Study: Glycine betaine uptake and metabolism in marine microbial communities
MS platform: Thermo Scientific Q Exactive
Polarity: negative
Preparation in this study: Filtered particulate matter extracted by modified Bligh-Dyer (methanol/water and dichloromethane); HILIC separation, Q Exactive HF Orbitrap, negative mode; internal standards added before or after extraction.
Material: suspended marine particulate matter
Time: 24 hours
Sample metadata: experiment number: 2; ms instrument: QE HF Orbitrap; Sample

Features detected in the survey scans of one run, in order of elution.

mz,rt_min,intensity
60.9917,0.04,4.4e6
60.9875,0.05,9.5e5
65.9973,0.07,5.8e6
157.0512,0.07,4.9e6
95.0239,0.07,4.8e6
82.0286,0.07,4.7e6
133.0510,0.07,4.3e6
108.0193,0.07,4.2e6
159.0668,0.07,3.6e6
171.0669,0.07,3.6e6
111.0189,0.07,2.8e6
69.0082,0.07,2.8e6
98.0236,0.07,2.6e6
99.9246,0.07,2.1e6
161.0461,0.07,2.1e6
99.0188,0.07,2.1e6
173.0462,0.07,2.0e6
96.0079,0.07,1.7e6
152.0457,0.07,1.3e6
140.0456,0.07,9.7e5
173.0826,0.07,9.4e5
94.0286,0.07,8.8e5
114.0186,0.07,7.1e5
72.9919,0.07,6.7e5
169.0513,0.07,6.5e5
115.9196,0.07,6.5e5
143.0352,0.07,5.9e5
184.9673,0.08,3.3e6
140.9772,0.08,2.3e6
96.9871,0.08,2.1e6
272.9219,0.08,2.1e6
484.8510,0.08,1.1e6
246.8980,0.08,5.9e5
73.0157,0.09,5.3e6
74.0235,0.09,2.2e6
135.9441,0.11,3.4e6
440.8607,0.12,5.8e6
367.8823,0.12,5.6e6
88.0392,0.12,4.3e6
506.8325,0.12,2.8e6
144.9745,0.12,2.4e6
137.9396,0.12,9.8e5
718.7612,0.12,6.4e5
60.9878,0.13,4.4e6
60.0079,0.13,4.2e6
60.9957,0.13,3.4e6
60.9885,0.13,2.3e6
612.7971,0.13,2.1e6
60.9952,0.13,1.3e6
546.8252,0.13,1.1e6
206.9495,0.13,1.1e6
60.9878,0.14,2.6e6
75.0075,0.14,1.6e6
255.2330,0.14,1.0e6
60.9830,0.14,9.9e5
61.0005,0.14,9.6e5
60.9957,0.15,5.3e6
60.9948,0.15,1.7e6
132.0557,0.15,7.6e5
60.9880,0.16,4.8e6
61.0006,0.16,1.1e6
107.0351,0.16,9.7e5
109.0396,0.16,7.8e5
60.9880,0.17,3.0e6
60.9890,0.17,2.3e6
60.9949,0.17,2.1e6
60.9887,0.17,1.8e6
60.9830,0.17,1.1e6
60.9834,0.18,9.6e5
145.9826,0.20,1.9e6
80.0106,0.21,3.4e6
60.9830,0.24,1.1e6
61.0007,0.24,1.0e6
60.9879,0.24,5.3e6
60.9886,0.24,1.8e6
107.0352,0.25,2.4e6
83.0239,0.25,1.5e6
109.0396,0.25,1.4e6
132.0557,0.25,1.1e6
91.0290,0.25,8.5e5
60.9880,0.26,4.2e6
60.9830,0.26,1.0e6
60.9886,0.27,2.0e6
61.0011,0.27,7.4e5
61.0007,0.33,1.1e6
60.9882,0.34,4.0e6
60.9835,0.34,1.0e6
60.9957,0.35,5.5e6
60.9831,0.35,1.1e6
61.0007,0.35,1.0e6
60.9879,0.36,5.2e6
60.9880,0.37,3.8e6
60.9885,0.37,2.1e6
60.9950,0.37,2.0e6
61.0006,0.37,1.2e6
60.9829,0.37,1.1e6
214.0705,0.38,1.0e6
60.9879,0.39,5.2e6
60.9829,0.39,1.2e6
60.9958,0.40,5.3e6
